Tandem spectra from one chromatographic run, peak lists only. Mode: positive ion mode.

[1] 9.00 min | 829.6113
184.0734(100) | 646.4926(10) |
646.5165(5) | 687.5630(15) |
770.4681(11) | 770.5031(8) |
811.4766(5) | 829.6137(18)

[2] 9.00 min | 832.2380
147.0656(7) | 207.0325(8) |
221.0844(23) | 266.9993(10) |
281.0512(34) | 295.1036(7) |
326.9667(5) | 341.0179(17) |
355.0697(66) | 400.9851(7) |
415.0371(18) | 429.0891(27) |
489.0551(5) | 503.1075(27) |
577.1264(14) | 815.2145(8) |
829.5852(4) | 832.2390(100)

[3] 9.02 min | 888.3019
74.0973(10) | 460.9985(4) |
521.0252(4) | 573.4904(11) |
575.5090(8) | 589.4730(16) |
590.4861(6) | 591.4948(15) |
597.4856(20) | 787.5894(16) |
787.6252(18) | 835.7083(5) |
853.7403(93) | 871.7122(5) |
888.3040(100)

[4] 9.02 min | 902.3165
88.1134(24) | 815.7139(1) |
899.4118(1) | 902.3194(100)

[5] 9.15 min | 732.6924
88.1133(13) | 184.0742(4) |
369.3548(1) | 370.3540(1) |
411.3556(1) | 547.3334(3) |
591.5770(1) | 617.5841(1) |
647.5551(5) | 697.6130(1) |
715.5333(1) | 715.5986(2) |
730.3397(1) | 732.6961(100)

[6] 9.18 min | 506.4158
88.1136(79) | 116.1115(4) |
116.1415(100) | 326.9710(7) |
471.2123(27) | 489.2670(27) |
506.4107(18)

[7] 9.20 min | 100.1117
55.0574(98) | 58.0688(5) |
83.0872(93) | 100.1146(100)

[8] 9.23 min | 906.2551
147.0650(1) | 207.0320(2) |
221.0842(6) | 266.9989(2) |
281.0511(7) | 295.1024(2) |
341.0180(10) | 355.0699(20) |
400.9833(2) | 415.0358(2) |
429.0881(29) | 503.1085(3) |
889.2285(3) | 906.2566(100)

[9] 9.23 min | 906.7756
207.0323(8) | 221.0836(25) |
222.0848(7) | 266.9986(7) |
281.0505(31) | 282.0518(9) |
295.1037(8) | 341.0178(34) |
342.0177(14) | 355.0703(77) |
356.0711(39) | 415.0357(7) |
429.0888(100) | 430.0900(62) |
503.1076(8) | 504.1077(7) |
890.2297(10) | 906.7620(13)

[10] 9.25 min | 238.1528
59.0521(13) | 84.0769(16) |
88.1118(100) | 98.9688(17) |
98.9812(9) | 109.0734(12) |
112.0407(6) | 154.0588(14) |
168.1095(7) | 179.1536(8) |
196.1048(44) | 196.9167(16) |
221.1607(8)

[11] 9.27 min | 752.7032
88.1135(19) | 89.1100(2) |
100.1116(12) | 351.2533(5) |
361.2363(1) | 579.5345(3) |
611.5417(4) | 675.5817(1) |
691.5303(5) | 692.5366(3) |
692.5564(13) | 752.7023(100)

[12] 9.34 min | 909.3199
221.0844(35) | 222.0853(19) |
281.0508(33) | 282.0520(26) |
283.0486(20) | 341.0180(33) |
342.0178(29) | 343.0164(29) |
344.0149(15) | 355.0697(71) |
356.0708(70) | 357.0683(64) |
358.0688(34) | 429.0879(76) |
430.0893(98) | 431.0872(100) |
432.0876(70) | 892.2271(28)

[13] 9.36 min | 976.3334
88.1133(22) | 976.3334(100)

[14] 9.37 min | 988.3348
83.0869(1) | 100.1128(8) |
267.2156(1) | 359.2515(1) |
385.2724(2) | 643.4660(6) |
669.4827(12) | 671.4988(1) |
780.5543(2) | 893.5102(1) |
903.6804(1) | 907.5339(1) |
928.5135(1) | 928.5308(1) |
953.6194(1) | 971.7036(2) |
971.7397(1) | 988.3329(100)

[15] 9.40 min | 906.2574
147.0655(1) | 207.0323(2) |
221.0841(5) | 266.9991(1) |
281.0511(6) | 295.1038(2) |
341.0177(8) | 355.0698(16) |
400.9856(1) | 415.0368(2) |
429.0885(23) | 503.1078(2) |
651.1426(1) | 889.2297(2) |
906.2570(100)

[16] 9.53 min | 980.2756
147.0651(1) | 207.0319(2) |
221.0840(6) | 266.9987(1) |
281.0514(13) | 295.1028(2) |
341.0183(7) | 355.0703(13) |
369.1213(2) | 415.0373(4) |
429.0887(19) | 503.1074(16) |
963.2509(4) | 977.1413(1) |
980.2758(100)

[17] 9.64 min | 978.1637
88.1134(10) | 621.4632(8) |
621.4865(67) | 621.5054(11) |
647.5039(100) | 669.4884(11) |
966.6974(21) | 966.7539(31) |
966.7706(27)

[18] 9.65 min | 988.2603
281.0479(43) | 283.0451(53) |
356.0699(46) | 358.0669(69) |
359.0774(100) | 431.0946(53) |
433.0870(46) | 434.0837(73) |
507.1014(53) | 508.1027(53) |
953.6064(76) | 985.0937(44)

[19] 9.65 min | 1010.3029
59.0635(1) | 88.1148(1) |
950.6102(1) | 993.7534(2) |
1010.3035(100)

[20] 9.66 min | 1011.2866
59.0658(1) | 88.1108(1) |
100.1136(1) | 347.1805(2) |
347.2033(2) | 373.2092(3) |
683.4193(2) | 687.5100(5) |
1011.3016(100)

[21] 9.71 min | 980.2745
147.0652(1) | 207.0324(1) |
221.0842(4) | 266.9973(1) |
281.0507(9) | 295.1029(1) |
341.0178(5) | 355.0692(9) |
369.1224(1) | 415.0371(2) |
429.0883(14) | 503.1073(11) |
635.5018(1) | 963.2519(2) |
963.7278(2) | 977.1357(1) |
980.2775(100)

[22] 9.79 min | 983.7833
59.0636(2) | 281.0507(2) |
283.0496(2) | 356.0709(1) |
429.0898(2) | 430.0915(1) |
431.0822(2) | 505.1049(2) |
599.4891(2) | 638.5120(2) |
649.5106(2) | 898.6959(14) |
923.7043(8) | 925.6981(2) |
925.7353(3) | 966.7644(1) |
980.6243(2) | 983.7748(100)

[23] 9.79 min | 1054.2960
147.0660(1) | 207.0319(2) |
221.0842(8) | 266.9988(2) |
281.0512(12) | 295.1028(3) |
341.0183(5) | 355.0698(23) |
369.1229(2) | 400.9839(1) |
415.0362(4) | 429.0887(15) |
489.0573(1) | 503.1076(13) |
577.1243(4) | 1037.2675(6) |
1050.9255(1) | 1054.2916(100)

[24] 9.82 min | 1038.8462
88.1128(9) | 221.0820(1) |
355.0675(4) | 357.0648(2) |
429.0908(3) | 430.0737(3) |
503.1015(1) | 505.1010(3) |
623.5023(1) | 649.5070(2) |
978.6287(1) | 978.7122(3) |
985.7551(24) | 1003.7466(2) |
1003.7654(2) | 1003.7991(2) |
1020.9224(2) | 1038.8340(100)

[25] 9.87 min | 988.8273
88.1126(11) | 599.4951(1) |
649.5200(1) | 821.4450(1) |
821.4835(1) | 893.5378(1) |
903.7605(2) | 907.5253(2) |
971.7563(1) | 973.7089(3) |
973.7407(3) | 988.8237(100)

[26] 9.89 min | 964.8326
88.1134(11) | 291.2333(1) |
575.4990(2) | 601.5227(1) |
603.5280(2) | 603.5636(1) |
604.5432(1) | 605.5516(1) |
621.4839(1) | 623.5083(1) |
649.5300(2) | 651.5230(1) |
929.7761(1) | 946.8906(1) |
947.7640(1) | 949.7256(3) |
961.7806(1) | 964.8254(100)

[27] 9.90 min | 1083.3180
925.7034(1) | 925.7266(5) |
949.7065(1) | 998.7211(2) |
1001.7269(2) | 1001.7628(1) |
1025.7195(2) | 1025.7579(1) |
1083.3259(100)

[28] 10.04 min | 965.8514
59.0639(11) | 88.1135(100) |
89.1156(13) | 347.1807(11) |
373.2065(9) | 373.2203(40) |
649.5369(43) | 650.5162(22) |
651.5151(16) | 663.4876(14) |
663.5125(8) | 687.4962(36) |
689.5172(20) | 899.7021(21) |
947.8440(14) | 948.7647(21) |
948.8217(28) | 962.7130(19)

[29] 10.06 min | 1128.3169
147.0653(2) | 207.0317(3) |
221.0836(9) | 266.9985(2) |
281.0500(11) | 295.1024(5) |
341.0168(7) | 355.0682(21) |
369.1206(4) | 415.0352(4) |
429.0860(23) | 503.1047(13) |
577.1236(5) | 651.1412(3) |
1095.2513(2) | 1111.2833(11) |
1124.6973(2) | 1128.3079(100)

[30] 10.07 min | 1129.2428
207.0316(14) | 221.0839(41) |
222.0847(14) | 281.0505(50) |
282.0513(21) | 295.1026(22) |
341.0170(30) | 342.0181(16) |
355.0685(96) | 356.0701(59) |
369.1214(15) | 415.0354(14) |
429.0863(100) | 430.0889(72) |
503.1057(43) | 504.1070(36) |
578.1238(13) | 1112.2848(65)

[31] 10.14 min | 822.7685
521.4503(6) | 522.4572(10) |
523.4686(30) | 524.4749(24) |
525.4783(20) | 547.4728(13) |
548.4739(45) | 549.4803(100) |
550.4929(24) | 551.4956(43) |
552.5065(7) | 553.5046(7) |
575.4982(6) | 576.5051(22) |
577.5118(52) | 578.5192(18) |
579.5265(22)

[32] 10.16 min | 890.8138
59.0621(1) | 88.1129(12) |
264.2678(2) | 573.4783(1) |
575.4821(1) | 575.5031(1) |
577.5209(8) | 579.5355(2) |
586.5976(4) | 591.5424(1) |
605.5494(1) | 663.6276(1) |
788.6075(1) | 789.6114(1) |
830.7205(1) | 873.7459(1) |
873.7684(1) | 890.8066(100)

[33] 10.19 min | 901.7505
577.5105(1) | 599.5016(2) |
600.5048(4) | 601.5106(9) |
602.5170(12) | 603.5239(13) |
604.5285(10) | 619.4702(1) |
645.4844(1) | 866.7574(1) |
884.7672(8) | 898.8266(1) |
898.8985(1) | 901.7466(100)

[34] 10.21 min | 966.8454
88.1131(16) | 621.5420(1) |
949.7528(1) | 949.7989(3) |
949.8469(1) | 966.8383(100)

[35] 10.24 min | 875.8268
575.5015(55) | 576.5055(100) |
577.5163(45) | 578.5208(73) |
579.5256(6) | 580.5267(5) |
600.5048(5) | 601.5160(45) |
602.5213(86) | 603.5290(11) |
604.5362(21) | 858.7590(26)

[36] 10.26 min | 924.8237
311.2378(6) | 312.2412(7) |
577.5183(54) | 578.5219(100) |
579.5246(92) | 599.5030(10) |
601.5186(21) | 603.5340(8) |
623.5013(8) | 624.5063(22) |
625.5146(50) | 627.5338(32) |
649.5162(8) | 650.5223(28) |
651.5269(44) | 889.7591(7) |
907.7682(65) | 921.8362(6)

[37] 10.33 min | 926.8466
313.2579(10) | 314.2601(9) |
576.5044(10) | 577.5160(31) |
578.5222(59) | 579.5251(52) |
603.5308(15) | 604.5369(22) |
605.5397(22) | 625.5183(15) |
626.5225(46) | 627.5265(58) |
629.5447(15) | 651.5330(11) |
652.5378(45) | 653.5413(60) |
891.7686(8) | 909.7812(100)

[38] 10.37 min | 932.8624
74.0981(1) | 102.1279(22) |
929.8113(1) | 932.8566(100)

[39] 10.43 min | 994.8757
88.1129(12) | 649.5019(1) |
909.7822(1) | 977.6985(1) |
977.8074(2) | 977.8773(1) |
991.6827(1) | 994.8707(100)

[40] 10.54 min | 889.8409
575.5012(9) | 576.5039(26) |
577.5203(7) | 578.5225(15) |
588.5046(15) | 589.5177(48) |
590.5198(100) | 591.5327(41) |
592.5364(88) | 601.5176(38) |
602.5172(81) | 603.5359(14) |
604.5320(31) | 615.5357(18) |
616.5370(34) | 871.8607(11) |
872.7753(29) | 886.9499(6)

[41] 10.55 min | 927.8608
287.2361(10) | 339.2896(9) |
341.3024(7) | 577.5159(12) |
578.5212(20) | 579.5297(9) |
580.5351(16) | 603.5359(21) |
604.5353(44) | 605.5460(44) |
606.5527(100) | 625.5149(18) |
626.5187(45) | 627.5293(32) |
628.5370(56) | 653.5495(14) |
654.5518(33) | 910.7928(71)

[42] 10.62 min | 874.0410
184.0787(9) | 573.4872(25) |
574.4839(31) | 575.4915(8) |
575.5030(13) | 575.5302(24) |
576.4726(15) | 576.5054(64) |
591.5154(38) | 599.5110(14) |
600.4991(57) | 601.5424(28) |
602.5293(12) | 603.5119(7) |
603.5414(12) | 786.6060(100) |
856.7271(13) | 856.7542(42)

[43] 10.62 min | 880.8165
550.4760(1) | 552.5061(1) |
576.5020(2) | 577.5117(5) |
578.5201(10) | 579.5224(18) |
580.5289(19) | 581.5328(14) |
582.5460(3) | 583.5413(2) |
604.5347(2) | 605.5429(8) |
606.5397(17) | 607.5497(12) |
880.8129(100)

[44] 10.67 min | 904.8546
575.4998(10) | 577.5172(29) |
579.5253(5) | 601.5179(4) |
602.5209(15) | 603.5318(54) |
604.5380(31) | 605.5471(100) |
606.5537(12) | 607.5590(22) |
630.5540(4) | 631.5640(36) |
887.7967(11)

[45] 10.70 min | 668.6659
369.3521(43) | 370.3555(100) |
371.3589(73)

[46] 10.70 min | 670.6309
135.1160(4) | 161.1329(5) |
207.2141(4) | 369.3449(8) |
369.3597(12) | 370.3548(74) |
371.3574(100) | 372.3608(89) |
373.3682(23) | 670.6315(58)

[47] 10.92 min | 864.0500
561.5228(4) | 562.5253(10) |
563.5389(49) | 564.5426(100) |
565.5539(20) | 566.5579(46) |
576.5073(7) | 589.5527(14) |
590.5575(34) | 592.5739(8) |
603.5320(7) | 604.5371(14) |
846.7978(22)

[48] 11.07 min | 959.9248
575.5026(12) | 576.5060(19) |
601.5172(39) | 602.5215(69) |
603.5316(13) | 604.5340(24) |
630.5511(15) | 631.5662(9) |
632.5638(21) | 658.5837(14) |
659.5957(46) | 660.5995(100) |
661.6124(46) | 662.6153(98) |
685.6158(8) | 686.6138(24) |
688.6326(7) | 942.8532(32)

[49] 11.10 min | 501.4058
88.1126(14) | 88.1228(3) |
102.1264(12) | 102.1384(2) |
103.1303(1) | 375.9745(2) |
441.0895(3) | 483.2582(13) |
501.4024(100)

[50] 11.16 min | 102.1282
58.0683(13) | 60.0477(24) |
60.0844(50) | 72.0830(2) |
74.0985(10) | 102.1296(100)

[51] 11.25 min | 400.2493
88.0773(6) | 88.1147(100) |
102.1290(9) | 165.0955(4) |
271.1522(15) | 271.1716(11) |
383.2731(5) | 400.2475(52)

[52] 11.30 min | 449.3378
59.0625(61) | 88.1145(7) |
102.1279(11) | 103.1264(3) |
243.1200(4) | 291.1689(3) |
389.0742(4) | 449.3347(100)

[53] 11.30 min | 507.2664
88.1189(33) | 102.1294(7) |
116.1425(100) | 117.1463(20) |
238.9894(14) | 326.8722(4) |
402.9232(4) | 406.2975(18) |
424.2570(14) | 446.9263(14) |
446.9662(46) | 460.9534(5) |
472.2091(5) | 507.2659(25)

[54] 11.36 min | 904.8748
575.5082(5) | 577.5180(6) |
589.5378(19) | 603.5352(15) |
604.5382(7) | 605.5565(39) |
607.6023(100) | 617.5511(5) |
617.5828(22) | 631.5993(33) |
633.6246(4) | 645.6207(6) |
887.8350(9)

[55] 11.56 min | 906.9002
577.5173(14) | 591.5604(28) |
593.5867(8) | 605.5368(4) |
605.5923(11) | 607.6003(100) |
619.6023(36) | 621.6168(11) |
633.6172(66) | 635.6330(9) |
647.6316(15) | 889.8560(17)

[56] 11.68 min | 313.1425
65.0413(7) | 91.0554(77) |
105.0283(7) | 149.0233(100) |
187.0310(6) | 205.0845(27) |
226.9914(6) | 269.0342(17) |
296.2047(9)

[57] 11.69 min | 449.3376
59.0631(41) | 88.1140(3) |
102.1293(4) | 265.1584(3) |
303.1619(2) | 319.1972(2) |
345.0129(3) | 361.0389(4) |
388.9710(3) | 389.1068(2) |
431.2421(3) | 449.3416(100)

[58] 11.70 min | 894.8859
551.5012(5) | 579.5328(10) |
593.5829(41) | 621.6166(100) |
877.8558(12) | 894.8775(53)

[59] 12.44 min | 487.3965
88.1118(46) | 102.1247(10) |
157.0856(2) | 281.0064(3) |
324.2337(3) | 404.2429(7) |
427.1310(3) | 469.2797(7) |
470.2448(11) | 487.3947(100)

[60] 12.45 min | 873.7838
184.0720(12) | 573.4858(13) |
574.4809(18) | 575.5237(8) |
576.4835(17) | 576.5154(53) |
578.5198(7) | 599.4930(13) |
600.5093(39) | 600.5306(6) |
602.5175(11) | 751.4920(6) |
758.5601(8) | 769.8282(8) |
786.6082(100) | 791.5768(8) |
856.7184(17) | 856.7617(41)

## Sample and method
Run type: pooled QC
Project: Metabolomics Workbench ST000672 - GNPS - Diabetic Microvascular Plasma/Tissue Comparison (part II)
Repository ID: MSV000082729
